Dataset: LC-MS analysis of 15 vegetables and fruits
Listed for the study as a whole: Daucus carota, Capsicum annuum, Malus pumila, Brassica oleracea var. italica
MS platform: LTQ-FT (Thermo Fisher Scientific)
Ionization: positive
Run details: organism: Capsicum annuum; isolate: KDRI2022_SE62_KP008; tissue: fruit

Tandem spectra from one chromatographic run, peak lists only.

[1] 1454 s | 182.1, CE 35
164.9;100 135.9;25

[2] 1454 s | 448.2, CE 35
389.2;100 181.9;28 430.2;5 216.0;5 165.0;3 329.2;3 317.1;2

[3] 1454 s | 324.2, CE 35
268.1;100 212.0;3 306.0;2

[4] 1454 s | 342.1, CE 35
180.0;100 324.2;2

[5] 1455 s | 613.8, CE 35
484.1;100 355.1;61 595.3;31 604.3;23 485.2;13 356.1;11 572.1;7 599.3;5 432.1;5 597.2;4 570.5;4 466.7;3 349.5;3 245.0;3 409.2;2 568.3;2

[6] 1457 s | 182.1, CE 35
164.9;100 135.9;27

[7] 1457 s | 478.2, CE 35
181.9;100 380.2;28 165.0;25 459.7;6 146.9;4 454.4;3 379.4;2 268.1;2

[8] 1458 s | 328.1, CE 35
165.9;100

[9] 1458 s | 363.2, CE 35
182.0;100 165.0;12 345.1;9 135.9;3 317.2;3 223.3;2

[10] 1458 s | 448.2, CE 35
389.2;100 182.0;70 430.1;11 165.0;8 259.0;7 286.2;7 216.1;6 147.0;6 190.0;6 407.2;5 311.2;4 329.2;3 260.1;3 431.2;3 255.1;2 383.4;2 301.1;2

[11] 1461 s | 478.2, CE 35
181.9;100 165.0;15 380.2;14 135.9;5 146.9;3 468.6;2

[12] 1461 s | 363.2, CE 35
182.0;100 165.0;12 345.1;5 136.0;4 317.2;3 183.0;3

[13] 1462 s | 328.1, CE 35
165.9;100

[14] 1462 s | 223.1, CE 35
206.9;100 205.0;13 195.1;10 209.1;9 177.0;5 214.2;3

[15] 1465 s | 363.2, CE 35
182.0;100 165.0;12 345.2;4 136.0;4 317.2;4

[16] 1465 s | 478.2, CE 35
182.0;100 380.2;25 165.0;19 460.3;11 469.1;4 413.1;3 276.3;3 147.0;3 357.0;2

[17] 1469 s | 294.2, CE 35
276.1;100

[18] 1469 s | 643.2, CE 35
300.1;100 462.0;16 444.1;5 246.1;4 282.1;3 264.1;3 624.8;2

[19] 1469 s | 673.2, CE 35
540.1;100 626.4;96 525.6;94 647.5;88 544.3;79 655.4;55 425.2;47 357.2;47 491.8;47 543.1;44 537.1;41 654.1;39 468.8;39 499.4;32 495.4;31 541.3;30 582.5;30 566.5;28 657.7;28 638.5;27 371.4;26 473.8;22

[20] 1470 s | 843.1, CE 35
618.0;100 661.6;84 510.6;46 445.4;45 696.2;44 634.2;43 713.2;41 714.3;40 483.1;30 548.0;29 771.2;28 592.3;25 825.4;24 429.5;20 291.2;18 767.9;17 643.9;17 798.8;13 538.4;12 692.5;12

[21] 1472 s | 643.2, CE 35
300.1;100 461.9;12 444.1;7 246.0;4 281.9;3

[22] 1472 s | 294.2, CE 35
276.1;100

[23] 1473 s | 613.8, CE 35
484.1;100 355.1;73 596.2;24 595.2;22 485.2;13 356.2;8 431.4;4 482.2;3 466.3;3 577.4;3 613.7;3 370.1;3 234.0;3 597.4;3 467.0;3 535.4;3 349.5;2 515.1;2 244.6;2 413.6;2

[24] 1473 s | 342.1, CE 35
180.0;100

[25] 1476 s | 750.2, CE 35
732.6;100 731.5;90 685.4;50 740.2;45 373.0;45 428.3;44 644.4;42 342.2;42 274.1;42 568.1;35 621.2;34 618.2;34 352.0;20 484.4;19 309.1;17 245.1;17 518.4;16 615.9;16 587.3;15 713.3;12 617.2;12 619.3;9

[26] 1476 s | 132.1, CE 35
85.8;100

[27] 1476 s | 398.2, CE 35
131.9;100 380.0;8 352.2;4 381.2;3 249.1;3 251.0;3

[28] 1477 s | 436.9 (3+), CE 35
589.5;100 598.4;80 393.4;60 599.1;41 399.4;35 533.8;23 525.1;21 405.0;16 580.6;15 391.0;13 520.9;12 383.9;11 421.8;10 387.3;8 534.5;8 305.0;7 272.1;7 533.0;6 524.2;6 590.5;5 418.9;5 460.3;5

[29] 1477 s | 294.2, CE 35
276.1;100 258.1;2

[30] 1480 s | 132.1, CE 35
85.9;100
